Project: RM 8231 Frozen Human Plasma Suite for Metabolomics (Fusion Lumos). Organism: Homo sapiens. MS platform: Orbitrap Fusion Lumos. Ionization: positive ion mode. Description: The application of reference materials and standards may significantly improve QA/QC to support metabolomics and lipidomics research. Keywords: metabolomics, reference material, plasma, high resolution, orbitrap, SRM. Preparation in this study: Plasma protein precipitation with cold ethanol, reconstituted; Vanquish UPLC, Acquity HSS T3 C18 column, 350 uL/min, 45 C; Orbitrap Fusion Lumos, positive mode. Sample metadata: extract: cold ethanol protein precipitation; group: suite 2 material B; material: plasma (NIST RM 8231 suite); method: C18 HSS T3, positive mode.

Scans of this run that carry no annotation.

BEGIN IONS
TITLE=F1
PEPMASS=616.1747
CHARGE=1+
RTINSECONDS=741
558.164 100
557.161 6
499.151 19
498.146 3
END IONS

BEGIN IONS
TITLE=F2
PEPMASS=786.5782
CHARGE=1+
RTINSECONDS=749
187.080 11
186.077 44
185.076 43
184.072 100
127.003 4
124.999 9
87.099 6
86.096 19
60.080 5
END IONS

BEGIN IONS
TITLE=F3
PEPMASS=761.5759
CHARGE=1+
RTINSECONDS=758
186.077 26
185.076 35
184.072 100
124.999 8
87.099 5
86.096 15
60.080 4
END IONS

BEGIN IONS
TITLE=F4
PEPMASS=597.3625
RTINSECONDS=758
597.366 20
180.101 100
83.066 8
71.045 9
END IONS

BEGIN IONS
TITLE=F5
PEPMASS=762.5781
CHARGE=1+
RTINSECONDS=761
187.080 13
186.077 46
185.076 47
184.072 100
127.003 4
124.999 9
87.099 7
86.096 18
60.080 4
END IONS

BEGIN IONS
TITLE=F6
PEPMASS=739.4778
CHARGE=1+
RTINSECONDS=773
739.478 100
598.487 12
189.771 5
164.007 37
120.965 40
110.036 7
56.898 5
END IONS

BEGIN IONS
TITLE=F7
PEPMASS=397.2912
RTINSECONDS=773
397.294 100
213.163 8
161.131 7
159.116 15
147.116 8
133.100 7
109.100 8
105.069 7
95.085 10
81.069 14
END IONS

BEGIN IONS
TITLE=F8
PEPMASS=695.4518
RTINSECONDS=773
695.452 100
478.852 5
333.738 5
120.965 7
104.106 12
86.096 13
82.923 5
64.993 5
63.921 5
END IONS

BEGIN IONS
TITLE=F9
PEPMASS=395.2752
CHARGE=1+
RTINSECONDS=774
395.275 100
340.415 5
223.017 4
57.972 4
END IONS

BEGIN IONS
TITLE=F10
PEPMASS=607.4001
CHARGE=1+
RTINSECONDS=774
607.400 100
495.265 9
109.100 9
95.085 12
93.069 7
81.069 11
79.054 6
69.069 6
69.033 8
67.054 11
END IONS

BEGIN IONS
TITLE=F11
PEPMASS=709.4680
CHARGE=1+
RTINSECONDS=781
709.468 100
104.106 24
89.939 6
86.096 16
END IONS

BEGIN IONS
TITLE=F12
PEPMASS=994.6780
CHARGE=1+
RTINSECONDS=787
186.077 16
185.076 28
184.072 100
124.999 6
86.096 11
END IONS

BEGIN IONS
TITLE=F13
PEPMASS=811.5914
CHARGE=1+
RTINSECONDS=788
186.077 23
185.076 33
184.073 100
124.999 9
87.099 4
86.096 15
60.080 4
END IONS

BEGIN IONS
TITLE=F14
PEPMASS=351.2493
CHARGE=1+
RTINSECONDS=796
351.249 100
337.203 20
319.193 21
295.211 2
251.938 2
240.169 2
181.060 2
56.964 3
END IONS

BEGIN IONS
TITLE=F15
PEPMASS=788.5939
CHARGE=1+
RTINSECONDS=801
187.080 9
186.077 48
185.076 46
184.073 100
127.003 4
124.999 9
87.099 8
86.096 19
60.080 4
END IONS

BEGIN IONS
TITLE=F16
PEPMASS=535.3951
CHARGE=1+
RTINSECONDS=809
535.395 22
339.249 100
283.187 17
219.134 4
184.072 8
104.106 8
END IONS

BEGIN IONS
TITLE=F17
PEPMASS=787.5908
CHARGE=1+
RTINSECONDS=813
187.080 3
186.077 26
185.076 34
184.073 100
124.999 8
87.099 5
86.096 16
60.080 3
END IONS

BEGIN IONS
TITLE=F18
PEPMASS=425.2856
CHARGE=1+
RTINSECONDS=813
425.286 100
355.214 12
109.100 9
97.100 10
95.085 15
83.085 12
81.069 13
71.085 10
69.069 20
57.069 18
END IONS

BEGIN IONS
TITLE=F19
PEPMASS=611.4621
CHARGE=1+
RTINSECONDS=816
611.460 100
591.897 7
494.865 8
335.250 7
331.260 8
104.106 8
95.085 9
81.069 8
69.069 10
67.054 11
END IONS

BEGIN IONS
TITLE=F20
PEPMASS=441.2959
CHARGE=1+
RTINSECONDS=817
441.298 100
315.155 11
298.255 6
116.070 7
111.043 6
95.085 9
75.001 5
69.069 8
57.070 6
55.054 6
END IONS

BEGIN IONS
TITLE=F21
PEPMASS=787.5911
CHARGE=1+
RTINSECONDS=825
186.077 26
185.076 36
184.073 100
124.999 9
87.099 4
86.096 16
60.080 5
END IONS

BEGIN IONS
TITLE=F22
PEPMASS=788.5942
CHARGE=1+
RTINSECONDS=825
187.080 11
186.077 47
185.076 46
184.072 100
146.981 8
127.003 3
124.999 9
87.099 7
86.096 25
60.080 4
END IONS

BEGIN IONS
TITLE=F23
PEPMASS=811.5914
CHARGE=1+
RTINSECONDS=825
186.077 23
185.076 33
184.072 100
124.999 9
87.099 4
86.096 16
60.080 3
END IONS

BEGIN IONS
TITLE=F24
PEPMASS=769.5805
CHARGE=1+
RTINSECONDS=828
186.077 23
185.076 32
184.072 100
124.999 8
87.099 4
86.096 16
60.080 4
END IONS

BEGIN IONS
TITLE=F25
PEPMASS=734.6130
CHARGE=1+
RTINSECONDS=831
186.077 24
185.076 29
184.073 100
146.981 3
124.999 9
87.099 3
86.096 17
60.080 4
END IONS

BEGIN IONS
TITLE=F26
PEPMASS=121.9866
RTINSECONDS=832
107.971 15
107.072 3
79.053 6
59.940 5
57.934 100
END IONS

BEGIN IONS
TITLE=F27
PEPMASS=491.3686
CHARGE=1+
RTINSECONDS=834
491.369 100
220.755 5
211.130 24
178.288 11
104.348 6
END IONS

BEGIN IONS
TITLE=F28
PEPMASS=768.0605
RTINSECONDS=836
185.076 15
184.072 100
124.999 7
86.096 13
60.080 3
END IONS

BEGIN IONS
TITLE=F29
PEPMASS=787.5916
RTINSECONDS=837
187.080 3
186.077 26
185.076 35
184.073 100
124.999 11
87.099 5
86.096 18
60.080 5
END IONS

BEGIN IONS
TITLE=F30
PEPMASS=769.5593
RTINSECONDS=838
186.077 12
185.076 22
184.072 100
162.955 3
124.999 8
87.099 4
86.096 23
60.080 4
END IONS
